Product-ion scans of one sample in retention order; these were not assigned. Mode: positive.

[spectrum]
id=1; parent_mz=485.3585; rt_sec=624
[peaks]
> 133.1022 2
> 150.1364 1
> 161.0804 2
> 163.1462 2
> 175.1522 2
> 187.1466 3
> 189.1628 3
> 190.0833 2
> 191.1744 2
> 201.1751 2
> 207.1721 2
> 301.2050 2
> 313.2723 2
> 321.2732 5
> 322.2833 2
> 333.1475 2
> 396.3315 3
> 423.3266 3
> 467.3534 2
> 482.3645 5
> 483.3652 7
> 485.3575 100

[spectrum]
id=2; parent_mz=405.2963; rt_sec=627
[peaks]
> 91.0583 7
> 95.0882 8
> 108.0547 5
> 108.0919 5
> 131.0858 5
> 151.0749 100
> 151.1494 5
> 152.0801 13
> 153.0828 5
> 175.1443 11
> 177.0898 8
> 177.1694 8
> 191.1055 13
> 205.1211 5
> 221.1237 5
> 265.1378 5
> 317.1752 19
> 349.1878 5
> 373.1853 5
> 403.2772 10
> 403.3288 9
> 405.2954 7

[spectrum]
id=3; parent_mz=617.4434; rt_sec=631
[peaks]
> 317.1806 3
> 321.2389 100
> 322.2424 14
> 337.2035 6
> 339.2198 7
> 355.2148 6
> 357.2276 6
> 373.2245 2

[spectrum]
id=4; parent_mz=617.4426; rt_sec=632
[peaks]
> 317.1757 2
> 321.2388 100
> 322.2404 16
> 337.2034 6
> 339.2182 6
> 355.2143 8
> 357.2278 5
> 373.2234 2
> 540.0096 2

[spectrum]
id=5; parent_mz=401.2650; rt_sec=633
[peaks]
> 95.0862 8
> 109.0657 13
> 115.9619 10
> 132.0504 6
> 133.1008 7
> 135.0415 13
> 136.0455 8
> 136.1177 7
> 147.1144 7
> 173.1011 7
> 175.1136 6
> 183.0541 7
> 189.1640 10
> 203.1742 7
> 215.0138 7
> 311.1920 7
> 323.2727 7
> 329.1994 7
> 337.2054 7
> 399.2567 7
> 399.2977 8
> 401.2651 100

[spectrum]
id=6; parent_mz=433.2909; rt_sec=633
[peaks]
> 149.0231 4
> 151.0744 100
> 152.0781 12
> 175.0721 4
> 175.1476 4
> 177.0911 8
> 191.1033 8
> 203.1051 4
> 205.1184 6
> 209.1212 5
> 221.1161 6
> 231.1427 7
> 311.1935 5
> 317.1758 16
> 318.1782 5
> 321.2103 5
> 321.2537 4
> 335.1873 10
> 373.2296 6
> 399.4032 4
> 431.3179 8
> 433.2899 36

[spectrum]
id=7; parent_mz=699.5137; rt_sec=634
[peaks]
> 321.2385 66
> 322.2417 13
> 323.2469 3
> 401.2643 100
> 402.2672 25
> 403.2730 5
> 405.2960 2

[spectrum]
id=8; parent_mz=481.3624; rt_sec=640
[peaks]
> 109.1040 7
> 147.1179 4
> 163.1467 5
> 165.0915 6
> 167.1158 3
> 176.1149 3
> 179.0704 4
> 189.1639 4
> 202.1021 3
> 213.0967 3
> 229.1142 3
> 241.1223 3
> 275.1832 3
> 295.2375 3
> 321.2785 6
> 329.2408 8
> 395.2736 3
> 397.3058 3
> 464.3919 3
> 479.3097 5
> 479.3474 8
> 481.3641 100

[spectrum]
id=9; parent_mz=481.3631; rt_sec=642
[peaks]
> 97.0662 4
> 119.0192 3
> 124.0413 3
> 135.0957 3
> 137.0956 3
> 149.9984 3
> 163.1451 3
> 165.0907 7
> 187.0746 4
> 189.1624 5
> 191.1023 4
> 192.1075 3
> 227.1737 3
> 311.1891 3
> 321.2775 3
> 329.2468 3
> 355.2105 3
> 398.2627 3
> 451.3463 5
> 464.3497 4
> 479.3411 6
> 481.3623 100

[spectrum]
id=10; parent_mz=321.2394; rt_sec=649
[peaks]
> 92.0160 13
> 105.0696 18
> 109.0624 15
> 113.0598 14
> 119.0832 17
> 121.0996 20
> 133.1026 19
> 143.0059 14
> 145.1027 14
> 149.1358 14
> 157.0854 13
> 159.1162 18
> 175.1480 16
> 179.1421 22
> 263.2357 21
> 281.1812 26
> 299.1941 14
> 303.2678 16
> 311.1960 13
> 317.1699 14
> 319.1934 31
> 321.2360 100

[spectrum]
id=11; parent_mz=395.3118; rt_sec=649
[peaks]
> 109.1040 8
> 135.0416 17
> 135.1181 16
> 143.0869 12
> 149.1319 8
> 157.0130 6
> 163.1434 11
> 189.0030 10
> 199.0261 9
> 215.1813 6
> 220.0980 7
> 262.1745 7
> 264.2691 12
> 282.2835 7
> 313.1759 8
> 319.1939 14
> 337.2018 10
> 339.2158 6
> 355.2046 7
> 371.2257 6
> 393.2802 9
> 395.3116 100

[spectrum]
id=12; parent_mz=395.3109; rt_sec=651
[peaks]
> 96.0862 4
> 121.1004 7
> 122.1001 6
> 131.0519 4
> 135.0466 10
> 135.1168 7
> 145.0970 7
> 147.0803 5
> 161.0939 5
> 217.7567 5
> 243.2043 5
> 264.2703 15
> 265.0888 8
> 277.2493 6
> 284.0858 6
> 294.2611 4
> 338.1971 6
> 376.2500 4
> 376.3560 6
> 378.3751 5
> 393.2690 5
> 395.3102 100

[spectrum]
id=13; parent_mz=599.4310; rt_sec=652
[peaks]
> 107.0849 2
> 263.2345 3
> 281.2441 4
> 299.2558 6
> 300.2577 2
> 303.2190 3
> 319.1920 89
> 320.1945 19
> 321.2059 3
> 321.2330 4
> 337.2030 100
> 338.2070 20
> 339.2096 3
> 355.2124 7
> 356.2136 3
> 471.2631 2

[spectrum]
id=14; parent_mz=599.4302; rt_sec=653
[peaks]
> 121.1038 2
> 253.2537 2
> 299.2565 5
> 300.2603 2
> 303.2182 4
> 317.1780 2
> 319.1924 91
> 320.1961 17
> 321.2022 3
> 321.2288 3
> 323.1839 2
> 335.1857 3
> 337.2031 100
> 338.2064 20
> 339.2111 3
> 355.2153 6
> 356.2175 2
> 597.3913 2
> 597.4307 3

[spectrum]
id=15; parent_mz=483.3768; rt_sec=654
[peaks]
> 105.0704 2
> 135.1183 2
> 144.1013 2
> 175.1105 2
> 189.1619 2
> 194.1292 1
> 207.1696 1
> 313.2708 2
> 319.1939 2
> 321.2723 4
> 331.2572 2
> 337.2112 2
> 415.3407 1
> 451.3539 4
> 452.3563 2
> 453.3652 13
> 454.3683 4
> 464.3567 2
> 465.3313 3
> 465.3668 2
> 481.3627 45
> 483.3766 100

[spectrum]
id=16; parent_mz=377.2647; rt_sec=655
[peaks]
> 95.0493 6
> 113.0606 23
> 165.0195 5
> 170.9948 9
> 181.0493 5
> 185.0090 4
> 189.0037 9
> 199.0028 7
> 200.0345 5
> 225.0607 5
> 247.2421 4
> 265.0811 5
> 275.0741 5
> 295.2586 9
> 296.2669 5
> 319.1845 5
> 333.1466 6
> 335.1682 9
> 337.1554 6
> 339.2133 5
> 351.1584 4
> 377.2643 100

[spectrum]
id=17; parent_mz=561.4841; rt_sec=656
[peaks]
> 95.0866 16
> 109.1012 14
> 121.1023 9
> 123.1159 14
> 135.1166 11
> 137.1317 19
> 147.1168 13
> 161.1320 10
> 245.2240 13
> 263.2343 14
> 279.2310 14
> 293.2452 13
> 307.2601 14
> 321.2787 10
> 377.3373 9
> 391.3546 11
> 405.3690 12
> 525.4649 11
> 543.4748 18
> 544.4781 11
> 559.3909 12
> 561.4839 100

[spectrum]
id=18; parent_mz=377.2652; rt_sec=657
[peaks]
> 95.0500 8
> 113.0608 19
> 116.9892 8
> 121.0623 8
> 135.1164 8
> 142.9982 15
> 149.1329 8
> 166.9955 9
> 170.9953 9
> 172.9886 9
> 181.0114 12
> 185.0119 8
> 186.9995 12
> 189.0063 12
> 199.0259 8
> 211.0259 14
> 295.2626 13
> 335.1649 18
> 337.1603 12
> 353.1796 13
> 355.2148 8
> 377.2655 100

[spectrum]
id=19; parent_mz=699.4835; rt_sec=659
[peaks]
> 98.9743 2
> 319.1932 8
> 320.1963 2
> 321.2377 43
> 322.2439 4
> 337.2021 11
> 338.2097 3
> 359.2243 14
> 360.2281 4
> 377.2322 8
> 378.2371 2
> 401.2352 8
> 403.2797 100
> 404.2833 20
> 419.2439 4
> 420.2461 2

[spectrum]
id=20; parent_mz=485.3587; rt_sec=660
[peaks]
> 135.1147 1
> 157.1078 1
> 227.0971 1
> 313.2730 1
> 319.2570 1
> 465.3283 1
> 467.3434 1
> 482.3705 2
> 483.3754 11
> 485.3582 100

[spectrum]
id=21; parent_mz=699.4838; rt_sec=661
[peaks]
> 115.0764 2
> 319.1929 12
> 320.1935 3
> 321.2393 35
> 322.2438 5
> 323.2411 2
> 337.2010 13
> 355.2111 3
> 359.2224 17
> 360.2266 3
> 377.2322 4
> 378.2402 3
> 401.2345 11
> 402.2386 2
> 403.2792 100
> 404.2844 22
> 405.2852 3
> 417.2580 2
> 419.2431 5

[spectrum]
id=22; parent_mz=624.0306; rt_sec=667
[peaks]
> 393.9700 4
> 413.9738 2
> 455.9857 3
> 475.9936 3
> 477.9908 6
> 540.0044 13
> 541.0042 2
> 558.0173 5
> 622.0288 100
> 624.0327 3

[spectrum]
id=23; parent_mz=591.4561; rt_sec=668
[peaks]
> 123.1136 7
> 135.1150 9
> 163.1492 10
> 173.1188 7
> 175.1148 7
> 293.2086 25
> 294.2118 8
> 295.2252 8
> 319.1930 10
> 321.2391 32
> 322.2490 10
> 345.1766 9
> 353.1868 11
> 401.2391 8
> 427.3434 11
> 470.2662 12
> 533.2507 20
> 534.2513 9
> 589.2419 7
> 589.3643 8
> 589.4408 17
> 591.4565 100

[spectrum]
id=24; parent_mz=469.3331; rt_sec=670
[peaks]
> 115.0769 5
> 121.1521 6
> 146.0612 22
> 147.0611 5
> 159.0927 34
> 159.1188 5
> 163.0808 5
> 170.0553 6
> 170.9920 6
> 187.0356 100
> 188.0404 6
> 188.0695 66
> 189.0738 11
> 205.0943 16
> 206.0965 6
> 251.1876 5
> 328.2002 5
> 355.2304 6
> 371.2258 6
> 403.2767 6
> 449.3589 5
> 469.3275 40

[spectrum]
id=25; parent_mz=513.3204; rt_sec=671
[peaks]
> 132.0984 14
> 147.1208 17
> 159.0930 19
> 160.0761 36
> 163.1476 29
> 165.0879 14
> 173.1533 19
> 176.1096 15
> 177.1621 22
> 181.1581 20
> 191.0690 19
> 192.1112 15
> 197.0789 73
> 207.1695 15
> 234.1177 17
> 237.1059 21
> 239.2353 44
> 257.2458 100
> 258.2526 34
> 275.2579 34
> 339.2862 23
> 511.3324 39

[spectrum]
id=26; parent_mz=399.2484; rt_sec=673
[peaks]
> 113.0745 11
> 115.9628 16
> 119.0777 11
> 128.9606 12
> 133.1024 13
> 135.0479 12
> 145.1015 10
> 158.9741 21
> 165.0887 11
> 173.1298 11
> 176.9824 19
> 177.0974 12
> 185.0449 13
> 186.9819 12
> 191.0018 20
> 197.0648 12
> 317.1496 13
> 319.1940 13
> 337.2034 26
> 397.2082 14
> 397.3245 11
> 399.2470 100

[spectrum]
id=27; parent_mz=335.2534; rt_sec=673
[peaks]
> 131.0186 9
> 134.9892 8
> 136.9874 9
> 140.9818 10
> 152.0085 9
> 164.9920 9
> 165.0228 11
> 170.9938 13
> 177.0139 8
> 179.0118 12
> 179.1118 8
> 184.9889 12
> 197.0077 8
> 219.1422 8
> 226.0515 10
> 295.1887 33
> 296.1961 25
> 313.2050 47
> 319.1926 8
> 325.2503 8
> 331.2140 42
> 335.2532 100

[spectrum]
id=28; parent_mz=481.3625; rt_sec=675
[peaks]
> 97.0661 7
> 105.0705 5
> 108.0898 4
> 144.1028 4
> 149.1343 6
> 155.0169 4
> 159.1165 9
> 161.0739 4
> 161.1294 4
> 203.1870 4
> 219.1777 4
> 280.1442 4
> 284.1389 5
> 321.2660 5
> 327.2240 7
> 337.2156 7
> 397.3055 5
> 411.7070 5
> 414.2948 6
> 451.3610 6
> 479.3427 14
> 481.3643 100

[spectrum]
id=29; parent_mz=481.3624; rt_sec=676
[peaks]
> 148.0815 3
> 156.0892 3
> 157.1018 3
> 209.0817 5
> 217.1173 3
> 223.0973 4
> 227.1077 3
> 227.1752 3
> 238.0409 3
> 247.7519 3
> 278.2488 3
> 281.1045 4
> 298.1526 3
> 321.2701 4
> 349.1774 5
> 383.2859 5
> 423.3428 3
> 451.3601 8
> 465.3484 3
> 478.3697 3
> 479.3413 8
> 481.3633 100

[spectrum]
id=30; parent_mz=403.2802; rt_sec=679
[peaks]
> 109.0651 4
> 137.0605 100
> 138.0631 15
> 149.0973 3
> 151.0757 5
> 163.0751 14
> 177.0907 32
> 178.0934 6
> 191.1063 12
> 319.1909 2
> 337.2075 2
> 403.2801 5

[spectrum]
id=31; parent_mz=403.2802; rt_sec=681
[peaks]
> 109.0658 9
> 135.0804 2
> 137.0600 100
> 138.0627 8
> 139.0649 2
> 149.0965 3
> 151.0757 6
> 152.0770 2
> 159.0829 3
> 163.0757 10
> 164.0775 5
> 177.0903 28
> 178.0951 6
> 191.1063 12
> 319.1959 3
> 337.2052 4
> 403.2806 11

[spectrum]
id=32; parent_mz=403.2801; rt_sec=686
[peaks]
> 109.0674 5
> 109.0984 6
> 120.0758 5
> 137.0594 100
> 138.0637 14
> 139.0664 5
> 149.0992 12
> 159.0806 5
> 163.0742 16
> 165.0918 5
> 166.0841 6
> 177.0897 39
> 178.0976 5
> 191.1047 12
> 229.1912 5
> 321.2094 16
> 322.2124 5
> 339.2168 24
> 357.2313 6
> 383.3321 6
> 401.2650 11
> 403.2816 39

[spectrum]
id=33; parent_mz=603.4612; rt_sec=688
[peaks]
> 107.0881 3
> 133.1013 3
> 151.0744 3
> 165.0900 12
> 171.1148 3
> 181.1237 3
> 185.1289 3
> 197.1290 3
> 203.1427 6
> 207.1375 4
> 221.1520 21
> 222.1552 4
> 286.1894 4
> 319.1898 3
> 321.2077 56
> 322.2093 16
> 339.2189 100
> 340.2215 26
> 341.2252 3
> 357.2296 18
> 358.2301 5
> 601.4136 3

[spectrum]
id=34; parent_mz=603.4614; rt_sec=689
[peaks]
> 109.0999 3
> 121.1009 3
> 131.0847 4
> 145.0980 5
> 147.0789 4
> 157.0992 4
> 165.0899 12
> 166.0818 3
> 183.1142 4
> 203.1423 5
> 221.1518 15
> 222.1571 3
> 287.2001 4
> 321.2081 77
> 322.2129 13
> 337.2005 5
> 339.2182 100
> 340.2203 20
> 341.2231 3
> 357.2295 26
> 358.2326 5
> 601.4089 5

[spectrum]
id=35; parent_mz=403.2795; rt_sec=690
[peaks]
> 109.0662 10
> 120.0822 6
> 121.0660 11
> 135.0803 9
> 137.0597 100
> 138.0623 12
> 139.0630 6
> 149.0943 7
> 151.0712 10
> 163.0738 18
> 164.0778 5
> 177.0902 65
> 178.0919 10
> 191.1061 11
> 192.1091 7
> 201.1577 5
> 215.1820 6
> 321.2058 23
> 339.2200 18
> 371.2518 7
> 401.2671 10
> 403.2782 52

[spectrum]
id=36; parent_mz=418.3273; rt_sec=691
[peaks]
> 109.0664 7
> 115.0554 6
> 135.1186 6
> 137.0599 100
> 138.0660 8
> 145.0993 7
> 149.0952 5
> 151.0722 6
> 154.0872 7
> 163.0756 14
> 164.0775 8
> 165.0889 15
> 166.0968 6
> 177.0906 61
> 178.0944 20
> 191.1061 25
> 192.1068 5
> 204.1119 6
> 273.2212 9
> 337.1753 6
> 400.3279 12
> 418.3263 79

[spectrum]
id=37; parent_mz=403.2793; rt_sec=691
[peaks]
> 107.0886 7
> 109.0612 5
> 120.0809 6
> 121.0685 9
> 131.0882 6
> 135.0825 5
> 137.0594 100
> 138.0639 21
> 151.0779 10
> 159.0778 9
> 163.0752 8
> 174.1420 5
> 177.0887 37
> 178.0926 11
> 191.1054 14
> 192.1090 6
> 321.2065 17
> 339.2198 29
> 340.2145 7
> 357.2250 5
> 401.2644 13
> 403.2790 54

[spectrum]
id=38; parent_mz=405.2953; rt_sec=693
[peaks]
> 135.1198 4
> 149.1367 3
> 151.0768 4
> 155.0167 3
> 163.1489 4
> 174.1157 3
> 194.0965 3
> 214.0605 3
> 218.2003 3
> 234.1477 3
> 305.2280 3
> 319.1972 3
> 321.2082 22
> 322.2127 8
> 327.3099 3
> 339.2179 28
> 340.2285 4
> 357.2258 4
> 360.3213 3
> 361.3201 4
> 403.2789 23
> 405.2936 100

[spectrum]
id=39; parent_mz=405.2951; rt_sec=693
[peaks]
> 97.0647 4
> 120.0817 10
> 121.1045 4
> 122.0671 4
> 137.0591 7
> 139.0683 6
> 147.1136 4
> 149.1341 6
> 165.0918 4
> 170.0510 4
> 185.1196 4
> 211.0949 4
> 243.2053 4
> 253.1878 4
> 321.2071 24
> 322.2180 8
> 323.2885 5
> 339.2172 38
> 340.2195 5
> 357.2349 7
> 403.2802 31
> 405.2946 100

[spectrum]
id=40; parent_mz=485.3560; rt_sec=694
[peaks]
> 95.0880 3
> 119.0864 3
> 123.1138 3
> 147.0860 3
> 187.0777 3
> 227.1055 13
> 228.1026 4
> 232.1028 3
> 262.2193 3
> 263.1546 5
> 313.2684 4
> 321.2104 7
> 339.2172 7
> 340.2220 5
> 342.2119 4
> 357.2259 3
> 371.1870 3
> 469.2774 3
> 482.3581 10
> 482.4205 4
> 483.3442 34
> 485.3557 100

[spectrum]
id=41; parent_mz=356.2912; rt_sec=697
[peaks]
> 107.0864 12
> 114.1331 10
> 123.1152 14
> 131.0803 10
> 149.1004 10
> 165.1713 11
> 175.1180 11
> 184.9872 11
> 196.0733 11
> 198.9991 10
> 213.1714 12
> 215.1716 12
> 227.1033 10
> 265.2555 10
> 278.2522 11
> 287.0416 10
> 289.1867 10
> 315.1336 11
> 324.1390 11
> 327.1558 11
> 339.2380 11
> 356.2873 100

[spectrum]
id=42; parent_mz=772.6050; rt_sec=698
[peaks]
> 121.0669 6
> 161.1356 6
> 165.0912 17
> 173.1301 7
> 184.0707 9
> 245.1308 5
> 255.2101 29
> 256.2139 6
> 319.1920 7
> 321.2469 8
> 529.3212 10
> 555.4664 7
> 665.5428 17
> 666.5443 10
> 694.5685 23
> 695.5806 11
> 712.5818 100
> 713.5901 44
> 714.5933 12
> 754.5920 15
> 755.6104 11
> 772.6049 71

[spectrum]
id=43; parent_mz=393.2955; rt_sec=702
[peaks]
> 131.0871 8
> 145.0985 14
> 149.1294 8
> 157.0480 8
> 158.9944 9
> 163.1593 9
> 179.1094 8
> 181.0537 8
> 186.0580 8
> 189.1738 10
> 191.1745 8
> 216.0308 9
> 257.0377 8
> 257.1367 9
> 307.0882 9
> 308.9954 10
> 309.2298 10
> 329.2651 9
> 339.2978 8
> 345.2467 10
> 377.2513 8
> 393.2938 100

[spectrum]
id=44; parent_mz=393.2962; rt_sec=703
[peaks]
> 109.1012 8
> 125.1405 8
> 126.0530 11
> 132.1043 8
> 133.1069 10
> 135.0403 8
> 147.1179 9
> 149.0276 8
> 159.1351 9
> 195.1104 8
> 239.0801 8
> 271.9345 8
> 305.2473 14
> 306.2392 9
> 321.2166 8
> 326.1093 8
> 333.1479 9
> 334.3027 9
> 341.2683 9
> 389.2354 8
> 391.3192 9
> 393.2920 100

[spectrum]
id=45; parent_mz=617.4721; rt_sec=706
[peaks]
> 291.9347 13
> 319.2230 55
> 320.2227 13
> 321.2386 50
> 331.9475 18
> 333.1660 13
> 334.1564 11
> 337.2101 11
> 351.9619 13
> 355.2156 15
> 373.9704 12
> 393.9713 19
> 415.9730 13
> 455.9895 18
> 475.9997 15
> 477.9892 38
> 540.0043 69
> 558.0156 29
> 614.4455 37
> 615.4525 100
> 615.7432 15
> 617.4686 91

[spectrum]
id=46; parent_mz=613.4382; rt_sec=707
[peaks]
> 103.0376 9
> 150.0934 9
> 189.1246 13
> 205.0813 9
> 280.2344 15
> 282.2770 8
> 317.2078 13
> 319.2212 16
> 321.2393 11
> 327.2188 9
> 333.2057 13
> 334.1600 10
> 335.2184 9
> 337.1713 11
> 338.2528 9
> 393.2192 10
> 451.2516 9
> 455.2765 10
> 467.3257 9
> 609.6825 10
> 611.4209 54
> 613.4411 100

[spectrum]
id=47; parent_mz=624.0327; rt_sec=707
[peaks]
> 351.9577 2
> 393.9702 3
> 413.9751 2
> 455.9864 2
> 475.9931 4
> 477.9873 6
> 540.0048 14
> 541.0056 2
> 558.0136 4
> 622.0282 100
> 624.0307 3

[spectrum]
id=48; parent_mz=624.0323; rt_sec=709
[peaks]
> 393.9708 3
> 413.9742 2
> 455.9850 2
> 475.9924 2
> 477.9875 5
> 540.0050 11
> 558.0147 3
> 622.0283 100
> 624.0343 3

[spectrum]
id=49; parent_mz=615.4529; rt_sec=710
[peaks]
> 117.0905 8
> 164.1206 8
> 229.1957 7
> 247.1310 8
> 278.1395 6
> 281.2482 7
> 319.2245 14
> 321.2027 6
> 321.2365 15
> 332.1461 7
> 334.1599 7
> 337.2051 9
> 339.2154 6
> 357.2289 7
> 359.2080 7
> 368.1496 7
> 541.2462 6
> 595.4166 6
> 605.8116 6
> 613.3730 8
> 613.4397 75
> 615.4534 100

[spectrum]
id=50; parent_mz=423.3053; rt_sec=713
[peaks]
> 131.0029 12
> 143.0020 17
> 145.1036 21
> 147.1186 16
> 163.1476 13
> 179.0323 15
> 191.1710 12
> 215.1785 17
> 219.1398 13
> 239.0771 12
> 247.1736 14
> 321.2068 22
> 322.2252 13
> 357.2737 33
> 358.2780 15
> 364.2978 19
> 371.1611 13
> 372.2662 14
> 395.2220 20
> 413.2354 30
> 414.2422 14
> 423.3060 100

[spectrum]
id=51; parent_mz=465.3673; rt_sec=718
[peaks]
> 116.0527 11
> 149.0955 13
> 163.1443 14
> 165.0928 60
> 166.0968 10
> 166.9848 11
> 173.1277 12
> 175.0683 11
> 177.0927 12
> 189.1330 9
> 219.0358 10
> 226.1898 10
> 229.1205 10
> 307.1339 14
> 319.1863 10
> 321.2093 10
> 337.2152 12
> 339.2191 11
> 339.2811 12
> 376.1702 10
> 463.3783 12
> 465.3690 100

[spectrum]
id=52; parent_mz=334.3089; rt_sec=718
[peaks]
> 96.0455 10
> 99.0608 9
> 109.0996 15
> 112.9923 10
> 126.0955 9
> 128.1193 10
> 131.0859 10
> 135.1136 10
> 136.1087 10
> 165.1639 15
> 168.1427 14
> 179.1763 11
> 180.1401 11
> 181.0513 10
> 199.0275 15
> 203.0258 14
> 221.0117 9
> 229.0754 9
> 238.2215 9
> 280.2614 9
> 332.2977 12
> 334.3074 100

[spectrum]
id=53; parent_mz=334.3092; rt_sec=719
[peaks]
> 95.0891 9
> 98.0630 7
> 121.0647 8
> 126.1245 7
> 149.1395 9
> 154.1314 15
> 155.1262 10
> 166.1246 7
> 168.1482 8
> 169.1417 11
> 170.9942 7
> 174.9884 8
> 175.9884 7
> 180.1392 12
> 182.1532 8
> 196.1669 13
> 203.0995 7
> 210.1788 9
> 211.0169 7
> 235.0996 9
> 278.2492 9
> 334.3082 100

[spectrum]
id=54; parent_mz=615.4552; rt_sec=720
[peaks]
> 102.0663 13
> 131.0736 8
> 151.1138 10
> 175.1328 10
> 199.0220 14
> 255.1506 8
> 315.1624 9
> 319.1816 10
> 319.2160 12
> 321.2086 10
> 321.2362 8
> 333.1736 8
> 335.2239 12
> 337.2036 17
> 337.2300 8
> 373.2219 8
> 418.2390 8
> 439.3500 8
> 580.4398 9
> 590.7025 8
> 613.4406 58
> 615.4550 100

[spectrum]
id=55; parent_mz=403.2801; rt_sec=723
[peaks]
> 113.0619 10
> 115.9712 10
> 133.1024 10
> 137.0583 17
> 138.0668 12
> 165.0913 15
> 187.1537 15
> 201.1584 10
> 207.9583 10
> 229.1656 10
> 321.2072 15
> 321.2861 11
> 323.2214 25
> 331.3197 11
> 337.2098 14
> 339.2319 11
> 340.2213 17
> 341.2336 35
> 342.2376 13
> 357.1806 10
> 360.3205 11
> 403.2835 100

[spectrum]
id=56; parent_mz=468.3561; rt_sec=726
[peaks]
> 143.9716 10
> 144.0767 10
> 160.0760 37
> 164.1448 12
> 173.0883 9
> 173.9901 10
> 179.9922 10
> 181.0592 11
> 186.0658 12
> 188.0693 10
> 225.1609 9
> 239.0124 11
> 299.2433 10
> 305.2795 11
> 306.2812 15
> 322.0358 10
> 323.2243 15
> 325.7393 11
> 345.6833 11
> 465.3722 25
> 466.3746 32
> 468.3557 100

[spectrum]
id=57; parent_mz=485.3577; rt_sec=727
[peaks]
> 97.1025 7
> 136.9295 6
> 175.1510 6
> 203.1024 5
> 223.1233 5
> 235.1088 6
> 246.1544 5
> 262.0204 5
> 266.2250 6
> 290.1728 6
> 297.1402 5
> 313.2678 7
> 339.2211 11
> 341.2502 5
> 342.1589 6
> 359.2459 9
> 417.1653 5
> 424.1902 6
> 427.2577 7
> 482.3637 17
> 483.3762 44
> 485.3573 100

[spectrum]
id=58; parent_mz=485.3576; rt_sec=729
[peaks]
> 95.0883 5
> 113.0261 6
> 122.0983 5
> 155.0197 5
> 165.0795 5
> 174.0953 5
> 176.1099 5
> 180.1022 5
> 192.0756 5
> 203.1137 5
> 237.1484 5
> 257.2454 5
> 313.2734 6
> 321.2034 5
> 333.1484 5
> 339.2158 5
> 349.1614 5
> 361.1987 5
> 427.2782 6
> 482.3686 15
> 483.3787 31
> 485.3581 100

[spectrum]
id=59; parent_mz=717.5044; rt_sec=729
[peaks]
> 108.0859 25
> 117.0892 55
> 118.0941 32
> 157.1036 28
> 157.1248 38
> 158.0769 21
> 175.1314 53
> 265.1927 21
> 308.2966 27
> 331.2153 29
> 389.2454 35
> 415.3033 33
> 447.2929 54
> 448.2823 34
> 505.3371 100
> 563.3751 36
> 564.3754 34
> 621.4177 26
> 677.4387 22
> 700.4813 30
> 714.5205 26
> 715.5010 21

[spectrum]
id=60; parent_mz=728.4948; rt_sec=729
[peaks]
> 108.0900 3
> 117.0958 3
> 137.1042 3
> 161.1307 4
> 175.0814 4
> 186.1206 6
> 313.2836 3
> 321.2387 4
> 337.2493 4
> 338.2516 4
> 339.2663 6
> 355.2600 4
> 414.2993 13
> 430.2907 6
> 438.1660 3
> 447.2445 5
> 447.2848 3
> 504.3120 4
> 681.4598 3
> 712.4568 4
> 725.4769 4
> 728.4937 100

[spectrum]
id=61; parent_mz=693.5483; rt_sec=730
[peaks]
> 117.0970 5
> 135.0796 4
> 137.1329 3
> 263.2300 3
> 281.2411 9
> 282.2514 4
> 284.2821 3
> 299.2597 5
> 326.3027 15
> 327.3027 6
> 340.3145 6
> 357.2786 15
> 358.3074 24
> 359.3085 6
> 534.5201 7
> 535.5233 5
> 552.5311 100
> 553.5341 43
> 554.5352 16
> 555.5347 4
> 691.3689 5
> 691.5044 6

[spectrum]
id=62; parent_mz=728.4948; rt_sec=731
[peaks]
> 117.0932 8
> 137.1135 4
> 166.0946 4
> 177.1151 6
> 201.1739 4
> 264.1636 4
> 294.2141 5
> 301.0431 4
> 321.2078 5
> 357.2726 4
> 393.2970 7
> 411.2796 6
> 414.2968 7
> 416.3073 5
> 561.3810 4
> 601.1768 4
> 621.4180 4
> 721.5103 4
> 725.5278 4
> 726.4421 4
> 726.7793 5
> 728.4926 100

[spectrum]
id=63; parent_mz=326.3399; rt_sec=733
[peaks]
> 46.9057 5
> 91.0584 6
> 97.0643 5
> 102.0908 14
> 107.0929 6
> 109.1014 9
> 122.1136 5
> 123.1150 5
> 135.1182 8
> 136.1209 6
> 137.1345 8
> 144.1392 6
> 158.1512 7
> 172.1731 6
> 215.8876 6
> 247.2435 8
> 256.2610 45
> 257.2621 5
> 270.2765 6
> 282.1033 5
> 324.3220 8
> 326.3389 100

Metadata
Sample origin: Homo sapiens
Mass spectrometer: maXis
Study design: Human gastrointestinal mucosal biopsies and stool were profiled by untargeted LC-MS metabolomics. Aqueous and organic extraction fractions were measured separately.
This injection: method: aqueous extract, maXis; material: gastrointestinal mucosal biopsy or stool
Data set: Human dataset
